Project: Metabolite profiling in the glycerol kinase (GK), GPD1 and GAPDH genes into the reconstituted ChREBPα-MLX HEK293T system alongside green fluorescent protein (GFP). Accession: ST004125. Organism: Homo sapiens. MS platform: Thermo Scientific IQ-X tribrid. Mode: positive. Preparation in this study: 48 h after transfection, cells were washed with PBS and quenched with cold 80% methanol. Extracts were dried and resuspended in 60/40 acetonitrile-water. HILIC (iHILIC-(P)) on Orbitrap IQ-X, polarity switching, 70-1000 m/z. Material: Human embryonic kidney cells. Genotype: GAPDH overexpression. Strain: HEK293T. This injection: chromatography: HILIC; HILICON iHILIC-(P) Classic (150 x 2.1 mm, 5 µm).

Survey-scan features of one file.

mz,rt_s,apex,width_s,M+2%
305.135,536,6.0e4,11,-
161.027,536,5.6e4,9,-
993.324,536,5.3e4,11,-
239.070,536,5.1e4,11,-
88.039,536,5.1e4,11,-
110.071,536,5.0e4,16,-
163.054,536,4.8e4,11,-
148.043,536,4.6e4,11,-
434.163,536,4.5e4,6,-
351.124,536,4.5e4,12,-
280.990,536,4.5e4,8,-
136.043,536,4.5e4,9,-
212.107,536,4.1e4,12,-
310.114,537,6.8e5,9,-
178.053,537,5.2e5,8,-
276.156,537,2.4e5,6,-
232.141,537,1.5e5,8,-
221.059,537,1.3e5,9,-
193.064,537,5.6e4,8,-
184.066,537,5.3e4,14,-
204.135,537,4.8e4,8,-
934.362,537,4.6e4,6,-
459.068,537,4.4e4,6,-
191.049,537,4.1e4,8,-
243.074,539,6.1e5,8,-
243.027,539,2.4e5,9,-
492.009,539,2.3e5,8,-
272.053,539,2.1e5,8,-
237.016,539,8.5e4,8,-
219.006,539,7.5e4,8,-
455.091,539,7.3e4,8,-
174.076,539,6.1e4,9,-
513.978,539,6.1e4,6,-
204.123,541,5.0e5,9,-
262.051,541,3.0e5,27,-
789.131,541,2.1e5,6,-
146.118,541,1.9e5,8,-
126.022,541,1.1e5,8,-
133.074,541,1.1e5,6,-
261.038,541,9.3e4,6,-
484.118,541,4.4e4,6,-
232.155,541,4.0e4,11,-
422.037,542,5.7e5,9,-
303.048,542,2.1e5,24,-
605.019,542,1.4e5,11,-
567.063,542,1.3e5,9,-
97.029,542,1.2e5,8,-
809.013,542,1.0e5,8,-
348.141,542,1.0e5,6,-
228.089,542,9.9e4,47,-
428.080,542,8.6e4,9,-
589.045,542,6.9e4,11,-
307.033,542,5.7e4,9,-
274.972,542,4.9e4,8,-
277.104,547,3.2e5,6,-
291.119,547,2.1e5,9,-
273.037,547,2.1e5,14,-
134.045,547,2.0e5,9,-
177.051,547,1.7e5,11,-
482.997,547,1.4e5,8,-
500.024,547,1.3e5,8,-
504.967,547,8.6e4,8,-
398.070,547,6.2e4,6,-
318.041,548,1.5e5,8,-
228.113,548,8.8e4,36,-
117.066,548,5.4e4,47,-
165.114,548,4.2e4,47,-
74.097,550,4.9e5,10,-
441.112,550,1.5e5,8,-
338.102,550,1.2e5,6,-
290.146,550,6.2e4,8,-
250.988,550,5.1e4,14,-
236.164,550,4.9e4,8,-
194.085,555,3.7e5,41,-
291.130,555,3.1e5,10,-
190.108,555,2.7e5,17,-
250.051,555,2.5e5,17,-
538.084,555,2.5e5,6,-
417.163,555,2.2e5,8,-
239.139,555,1.8e5,19,-
306.077,555,1.8e5,14,-
125.071,555,1.8e5,48,-
100.112,555,1.7e5,41,-
194.154,555,1.7e5,19,-
212.165,555,1.7e5,39,-
88.076,555,1.7e5,47,-
158.154,555,1.6e5,61,-
194.118,555,1.6e5,47,-
167.082,555,1.5e5,17,-
202.180,555,1.4e5,47,-
266.056,555,1.4e5,13,-
150.055,555,1.2e5,58,-
766.778,555,1.2e5,11,-
310.202,555,1.1e5,13,-
515.112,555,1.1e5,6,-
247.167,555,1.1e5,19,-
188.176,555,1.0e5,19,-
906.009,555,1.0e5,16,-
226.181,555,9.7e4,19,-
207.124,555,9.4e4,20,-
